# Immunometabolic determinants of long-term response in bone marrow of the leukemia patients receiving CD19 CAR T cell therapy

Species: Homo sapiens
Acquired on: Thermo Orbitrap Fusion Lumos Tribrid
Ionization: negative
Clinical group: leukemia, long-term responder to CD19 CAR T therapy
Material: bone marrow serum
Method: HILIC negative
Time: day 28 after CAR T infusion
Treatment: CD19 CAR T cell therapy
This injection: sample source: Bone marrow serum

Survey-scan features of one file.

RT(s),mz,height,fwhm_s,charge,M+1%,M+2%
497,245.0432,3.1e5,4,-,-,-
497,215.0648,1.7e5,4,-,-,-
497,278.0005,7.9e4,13,-,-,-
497,215.0327,5.5e5,8,1,8,33
497,116.9285,4.6e5,27,-,-,-
497,179.0561,4.0e5,4,1,8,-
497,305.0232,4.0e5,14,-,-,-
497,250.9816,3.5e5,13,-,-,-
497,387.0264,2.4e5,13,1,13,-
497,239.0773,2.2e5,3,-,-,-
497,252.9786,1.4e5,14,-,-,-
497,221.0307,1.1e5,11,-,-,-
497,163.0248,1.0e5,12,-,-,-
498,156.0278,9.2e5,5,1,4,-
498,196.9943,7.7e5,13,-,-,-
498,154.9474,7.6e5,12,-,-,-
498,121.0444,6.5e5,5,1,4,-
498,191.0561,3.3e5,11,1,7,-
498,320.0341,3.1e5,4,1,8,-
498,232.9790,2.9e5,11,-,-,-
498,303.0052,2.4e5,3,-,-,-
498,402.0373,2.3e5,4,1,11,-
498,247.9899,2.3e5,3,-,-,-
498,174.9543,2.2e5,14,-,-,-
498,311.1688,1.8e5,31,1,26,-
498,194.9059,1.7e5,15,-,-,-
498,238.0309,1.6e5,4,-,-,-
498,325.1844,1.6e5,30,-,-,-
498,242.9838,1.1e5,3,-,-,-
498,139.0261,1.1e5,5,-,-,-
498,166.9838,1.0e5,13,-,-,-
498,171.0387,1.0e5,4,-,-,-
498,268.9014,8.0e4,14,-,-,-
498,339.2000,7.9e4,31,-,-,-
498,256.9907,3.2e5,3,-,-,-
498,173.9575,2.8e5,11,1,16,-
498,154.9656,1.6e5,4,-,-,-
498,413.0058,1.5e5,4,-,-,-
498,293.1144,1.1e5,3,-,-,-
499,101.0244,9.4e5,4,1,6,-
499,208.9346,8.8e5,13,-,-,-
499,210.9314,3.5e5,13,-,-,-
499,331.0025,3.3e5,4,1,9,-
499,278.9727,1.1e5,4,-,-,-
499,328.9591,9.6e4,12,-,-,-
499,248.9993,7.6e5,4,1,7,-
499,166.9962,4.2e5,4,1,6,-
499,288.9089,1.6e5,13,-,-,-
499,356.9816,1.2e5,3,-,-,-
499,209.9341,9.1e4,13,-,-,-
500,286.9120,3.7e5,14,-,-,-
500,235.9536,9.9e4,14,-,-,-
500,286.9509,9.3e4,17,-,-,-
501,290.0882,2.9e5,3,1,11,-
501,230.1147,2.0e5,4,-,-,-
501,358.9463,1.9e5,7,-,-,-
501,236.9528,1.2e5,15,-,-,-
501,440.9495,8.1e4,7,-,-,-
502,256.9611,3.8e5,15,-,-,-
502,259.1299,2.2e5,3,1,13,-
502,233.9243,2.0e5,27,1,13,-
502,281.1119,1.5e5,3,-,-,-
502,311.6661,1.3e5,3,2,38,-
502,336.9643,9.8e4,6,-,-,-
503,224.0541,6.4e5,3,1,8,-
503,184.0616,3.0e5,3,1,9,-
503,306.0573,3.0e5,3,1,10,-
503,116.9724,1.2e5,14,-,-,-
503,102.0560,1.0e5,3,-,-,-
503,388.0606,9.5e4,3,-,-,-
503,418.9132,8.2e4,6,-,-,-
505,189.0881,1.3e5,3,-,-,-
505,292.8916,3.7e5,8,-,-,-
505,217.0030,3.0e5,26,-,-,-
505,254.9611,3.0e5,7,-,-,-
505,301.0807,2.4e5,3,1,13,-
505,279.0986,2.2e5,3,1,15,-
505,314.9282,2.1e5,7,1,21,-
505,234.9214,1.9e5,16,-,-,-
505,310.9022,1.8e5,8,-,-,-
505,276.9430,1.8e5,7,-,-,-
505,292.9459,1.5e5,13,-,-,-
505,261.0880,1.4e5,3,1,15,-
505,336.9099,1.2e5,7,-,-,-
505,259.0435,1.1e5,2,-,-,-
505,334.9386,8.9e4,7,-,-,-
505,370.8689,8.7e4,7,-,-,-
505,383.0839,8.6e4,3,-,-,-
506,177.0405,4.2e5,4,1,7,-
506,234.9758,3.6e5,9,1,7,-
506,328.1152,2.6e5,3,1,16,-
506,246.0417,1.5e5,2,-,-,-
506,262.9896,9.2e4,16,-,-,-
506,224.0234,8.9e4,4,-,-,-
506,195.0887,6.6e5,3,1,7,-
506,286.1021,1.0e5,2,-,-,-
507,319.0271,1.1e6,2,-,-,-
507,164.0387,4.9e5,3,-,-,-
507,287.1361,4.6e5,3,1,12,-
507,395.1162,3.9e5,2,-,-,-
507,309.0682,3.2e5,2,-,-,-
507,230.0395,2.0e5,2,-,-,-
507,332.0900,1.8e5,2,-,-,-
507,398.1200,9.4e4,2,-,-,-
507,363.1401,1.9e5,2,-,-,-
507,150.0230,1.3e5,5,-,-,-
507,175.0248,8.6e4,3,-,-,-
507,163.0249,8.6e4,9,-,-,-
508,125.0356,1.4e5,2,-,-,-
508,371.0986,1.2e5,3,-,-,-
508,316.1167,1.4e6,3,1,10,2
508,195.0449,1.3e6,3,1,7,-
508,291.1311,1.1e6,3,1,10,1
508,191.0198,1.0e6,3,1,6,-
508,146.0589,8.2e5,4,1,4,-
508,195.0510,5.4e5,21,-,-,-
508,109.0407,5.3e5,4,1,7,-
508,296.9946,3.3e5,4,1,11,-
508,314.0213,2.8e5,4,1,14,-
508,374.0425,2.4e5,4,1,23,-
508,84.0455,2.3e5,4,-,-,-
508,171.0663,2.1e5,4,-,-,-
508,131.0350,2.0e5,8,-,-,-
508,570.2166,1.7e5,3,1,21,-
508,82.0298,1.2e5,4,-,-,-
508,111.0088,1.1e5,4,-,-,-
508,77.0546,9.7e4,4,-,-,-
508,174.0408,9.4e4,3,-,-,-
508,145.3016,9.0e4,2,-,-,-
508,493.1203,7.8e4,4,-,-,-
509,117.0193,6.7e5,6,1,4,-
509,101.0720,4.5e5,3,1,5,-
509,329.0870,1.8e5,5,1,11,-
509,173.0091,1.7e5,5,-,-,-
509,114.0276,9.0e4,4,-,-,-
510,161.0091,2.6e5,3,-,-,-
510,74.0357,8.4e4,2,-,-,-
510,203.0205,3.1e5,7,1,8,37
510,162.0155,1.7e5,3,-,-,-
510,649.2164,1.7e5,3,1,28,-
511,395.1162,3.2e5,3,-,-,-
511,230.0394,1.8e5,6,-,-,-
511,371.0717,1.7e5,4,-,-,-
511,319.0271,9.6e5,3,1,10,7
511,188.1041,3.2e5,3,-,-,-
511,293.1144,2.4e5,3,1,20,-
511,145.0978,1.1e5,3,-,-,-
511,356.1555,1.0e5,3,-,-,-
511,397.0045,9.4e4,5,-,-,-
511,378.9941,8.6e4,4,-,-,-
512,487.1785,5.9e5,4,1,16,-
512,440.1378,3.9e5,3,1,15,-
512,272.9946,3.3e5,3,1,8,-
512,130.0873,1.3e5,224,-,-,-
512,399.1111,3.9e5,3,1,11,-
512,358.0846,2.1e5,3,-,-,-
513,446.1518,1.2e6,3,1,16,3
513,354.0896,2.5e5,4,-,-,-
513,313.0632,1.4e5,3,-,-,-
513,279.0003,1.3e5,4,1,19,-
513,182.0126,1.3e5,4,-,-,-
513,279.9971,1.2e5,4,-,-,-
513,481.1146,8.9e4,3,-,-,-
514,186.0384,8.1e5,4,1,6,-
514,355.9780,1.9e5,4,1,15,12
514,337.9675,1.6e5,4,-,-,-
514,189.0129,1.5e5,4,-,-,-
514,161.9940,1.1e5,4,-,-,-
514,320.0475,1.1e5,4,-,-,-
514,268.0414,1.2e5,4,-,-,-
515,148.0615,1.6e5,4,-,-,-
515,286.9119,1.6e5,4,-,-,-
515,309.0681,1.5e5,7,-,-,-
516,258.0707,7.2e5,4,1,8,-
516,284.0987,5.6e5,4,1,10,-
516,118.0509,2.0e5,13,-,-,-
516,381.1006,1.2e5,4,-,-,-
516,299.0973,1.4e6,4,1,9,-
516,325.1254,2.1e5,4,1,11,-
516,453.1331,1.6e5,3,-,-,-
516,161.0566,1.2e5,2,-,-,-
516,99.0087,9.6e4,5,-,-,-
516,216.0237,8.1e4,5,-,-,-
517,174.0408,1.0e6,3,1,6,-
517,114.0196,9.9e5,3,1,5,-
517,311.1097,8.6e5,3,1,12,-
517,132.0495,7.7e5,3,1,15,-
517,305.0115,5.1e5,5,1,10,8
517,95.0250,3.1e5,4,-,-,-
517,439.1174,2.5e5,3,1,15,-
517,367.0848,2.3e5,3,-,-,-
517,72.9931,2.2e5,20,-,-,-
517,269.0878,1.5e5,3,-,-,-
517,293.0491,1.4e5,3,-,-,-
517,242.0517,1.2e5,4,-,-,-
517,132.0432,1.1e5,3,-,-,-
517,277.0863,8.9e4,3,-,-,-
517,125.0244,8.0e4,3,-,-,-
517,213.0492,1.3e6,4,1,7,2
517,161.0456,7.9e5,5,1,6,-
